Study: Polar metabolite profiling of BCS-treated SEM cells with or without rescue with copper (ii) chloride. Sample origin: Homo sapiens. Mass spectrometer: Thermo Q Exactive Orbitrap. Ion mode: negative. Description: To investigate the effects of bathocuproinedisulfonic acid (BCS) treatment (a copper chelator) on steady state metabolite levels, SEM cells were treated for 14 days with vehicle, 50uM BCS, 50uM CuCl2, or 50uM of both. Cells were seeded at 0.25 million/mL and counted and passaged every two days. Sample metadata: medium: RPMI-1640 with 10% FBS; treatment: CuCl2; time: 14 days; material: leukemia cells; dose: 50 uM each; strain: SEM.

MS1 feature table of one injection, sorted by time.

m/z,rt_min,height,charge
236.105,6.48,1.5e5,-
80.891,6.48,1.3e5,-
203.083,6.51,7.8e5,-
148.044,6.51,5.0e5,-
129.056,6.51,4.1e5,-
395.166,6.51,3.2e5,-
84.444,6.51,3.2e5,-
594.980,6.51,2.0e5,-
157.051,6.51,1.6e5,-
399.960,6.51,1.6e5,-
125.024,6.51,1.3e5,-
761.972,6.53,1.2e6,-
350.004,6.53,3.9e5,-
220.008,6.53,2.9e5,-
259.046,6.53,2.5e5,-
185.118,6.53,2.2e5,-
731.006,6.53,2.2e5,-
98.025,6.53,1.9e5,-
362.808,6.53,1.8e5,-
518.947,6.53,1.6e5,-
244.007,6.53,1.6e5,-
173.082,6.53,1.5e5,-
432.921,6.53,1.4e5,-
156.996,6.53,1.4e5,-
141.092,6.53,1.2e5,-
76.970,6.53,1.1e5,-
247.025,6.53,1.1e5,-
395.174,6.55,4.3e5,-
292.964,6.55,1.2e5,-
153.991,6.56,2.9e5,-
250.145,6.56,1.7e5,-
372.994,6.56,1.6e5,-
177.092,6.56,1.5e5,-
161.036,6.58,1.7e5,-
166.015,6.58,1.7e5,-
242.982,6.58,1.6e5,-
444.973,6.58,1.4e5,-
123.009,6.61,5.8e5,-
781.955,6.61,3.6e5,-
244.986,6.61,1.7e5,-
131.035,6.61,1.2e5,-
561.989,6.63,3.5e5,-
204.012,6.63,2.8e5,-
229.977,6.63,2.6e5,-
170.020,6.63,1.9e5,-
752.977,6.63,1.8e5,-
353.017,6.63,1.4e5,-
205.160,6.63,1.4e5,-
322.981,6.63,1.2e5,-
119.035,6.63,1.1e5,-
394.881,6.65,1.5e5,-
275.027,6.66,4.6e5,-
214.010,6.66,2.9e5,-
154.996,6.66,2.2e5,-
95.014,6.66,1.4e5,-
239.060,6.66,1.3e5,-
199.098,6.66,1.3e5,-
625.065,6.66,1.3e5,-
780.953,6.68,1.1e6,-
782.951,6.68,2.7e5,-
213.982,6.68,2.6e5,-
275.137,6.68,1.9e5,-
363.180,6.68,1.8e5,-
85.029,6.68,1.5e5,-
139.989,6.68,1.4e5,-
278.020,6.68,1.1e5,-
394.748,6.70,2.1e5,-
362.802,6.70,1.1e5,-
270.101,6.71,4.4e5,-
275.026,6.71,3.4e5,-
363.012,6.71,3.2e5,-
295.885,6.71,1.6e5,-
111.994,6.71,1.5e5,-
262.013,6.71,1.4e5,-
199.018,6.71,1.4e5,-
118.005,6.71,1.3e5,-
569.987,6.73,1.1e5,-
172.958,6.73,2.2e5,-
236.105,6.73,1.4e5,-
277.944,6.73,1.1e5,-
334.983,6.75,1.1e5,-
425.989,6.76,1.2e6,-
171.139,6.76,8.2e5,-
120.999,6.76,4.0e5,-
290.013,6.76,2.5e5,-
135.030,6.76,2.0e5,-
108.003,6.76,1.7e5,-
169.098,6.76,1.6e5,-
180.993,6.76,1.1e5,-
319.040,6.76,1.0e5,-
363.040,6.77,3.8e5,-
274.988,6.77,2.8e5,-
334.975,6.77,1.5e5,-
395.050,6.77,1.5e5,-
112.985,6.78,3.6e5,-
80.891,6.78,3.4e5,-
356.999,6.78,2.8e5,-
574.082,6.78,1.8e5,-
408.981,6.78,1.3e5,-
292.965,6.78,1.2e5,-
